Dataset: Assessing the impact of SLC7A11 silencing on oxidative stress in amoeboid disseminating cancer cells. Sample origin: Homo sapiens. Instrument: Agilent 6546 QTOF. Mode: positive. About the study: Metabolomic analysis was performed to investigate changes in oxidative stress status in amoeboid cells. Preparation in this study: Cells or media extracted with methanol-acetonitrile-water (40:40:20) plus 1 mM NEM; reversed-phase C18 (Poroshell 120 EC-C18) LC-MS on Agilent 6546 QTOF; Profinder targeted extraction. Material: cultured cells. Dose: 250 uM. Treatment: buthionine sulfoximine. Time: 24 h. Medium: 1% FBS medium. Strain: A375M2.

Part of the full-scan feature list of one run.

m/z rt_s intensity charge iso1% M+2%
471.108 197 7.8e3 - - -
333.964 198 3.1e4 1 4 -
102.054 198 2.6e4 - - -
524.980 198 1.8e4 1 14 -
596.038 198 1.8e4 1 20 -
574.056 198 1.4e4 - - -
502.997 198 1.1e4 - - -
546.962 198 8.4e3 1 19 -
169.057 198 7.3e3 - - -
715.996 198 7.2e3 - - -
174.997 198 7.1e3 - - -
420.996 198 7.1e3 - - -
284.105 198 6.8e3 - - -
453.922 198 6.7e3 - - -
262.906 198 5.7e3 - - -
361.058 198 5.1e3 - - -
142.947 199 1.8e4 - - -
212.042 199 1.7e4 - - -
355.946 199 1.5e4 - - -
229.979 199 1.1e4 - - -
311.982 199 1.0e4 - - -
186.015 199 9.4e3 - - -
237.995 199 6.5e3 - - -
694.013 199 5.8e3 - - -
298.096 199 5.5e3 - - -
114.065 199 5.3e3 - - -
399.013 199 5.0e3 - - -
433.933 199 5.0e3 - - -
399.143 200 2.3e4 1 20 -
136.048 200 1.9e4 - - -
250.092 200 1.5e4 1 20 -
271.964 200 1.4e4 - - -
234.024 200 7.1e3 - - -
136.061 200 6.9e3 - - -
259.977 200 5.3e3 - - -
462.979 200 5.2e3 - - -
611.023 201 1.6e4 1 19 -
633.006 201 1.3e4 1 16 -
254.185 201 1.2e4 - - -
140.068 201 8.3e3 - - -
106.086 201 7.1e3 - - -
112.112 201 6.6e3 - - -
110.059 203 8.9e3 - - -
448.971 203 5.3e3 - - -
119.060 204 2.1e4 1 10 -
125.046 204 1.1e4 - - -
138.082 204 7.0e3 - - -
470.953 204 5.1e3 - - -
108.044 205 7.2e3 - - -
109.075 205 6.9e3 - - -
264.898 206 8.0e3 - - -
474.034 208 8.5e3 1 22 -
214.070 208 6.0e3 - - -
314.083 209 3.2e4 1 17 -
274.091 209 1.9e4 1 20 -
292.102 209 1.6e4 1 18 -
370.050 209 7.7e3 - - -
166.062 210 1.9e4 1 12 16
608.087 210 1.3e4 1 25 -
138.054 210 1.1e4 - - -
130.049 210 8.2e3 - - -
793.989 210 6.6e3 1 36 -
668.020 210 5.7e3 1 23 -
204.086 211 2.6e4 1 12 -
674.032 211 2.3e4 1 23 -
849.994 211 7.6e3 - - -
828.013 211 7.1e3 1 25 -
144.065 211 6.2e3 - - -
646.035 211 5.6e3 - - -
129.065 212 1.5e4 - - -
352.338 212 6.1e3 - - -
220.934 213 2.0e4 - - -
242.916 213 1.6e4 - - -
214.917 213 1.4e4 - - -
202.924 213 9.8e3 - - -
118.920 214 1.8e4 - - -
154.058 214 1.3e4 - - -
136.931 214 1.3e4 - - -
113.029 214 1.1e4 - - -
196.907 214 1.0e4 - - -
254.197 214 6.0e3 - - -
236.899 214 5.9e3 - - -
1054.338 214 5.1e3 1 59 -
136.048 215 1.2e4 - - -
506.956 215 9.9e3 1 18 -
528.937 215 7.8e3 - - -
567.931 216 2.3e4 1 14 -
727.927 216 2.0e4 1 18 -
115.050 216 1.3e4 - - -
749.910 216 1.1e4 - - -
595.928 216 1.1e4 - - -
589.914 216 6.8e3 - - -
771.891 216 6.0e3 - - -
892.286 216 5.6e3 - - -
1036.976 217 2.0e4 1 27 -
1058.958 217 1.8e4 1 30 -
335.094 217 1.7e4 1 22 -
705.945 217 1.2e4 1 21 27
280.898 217 1.2e4 - - -
216.897 217 9.8e3 - - -
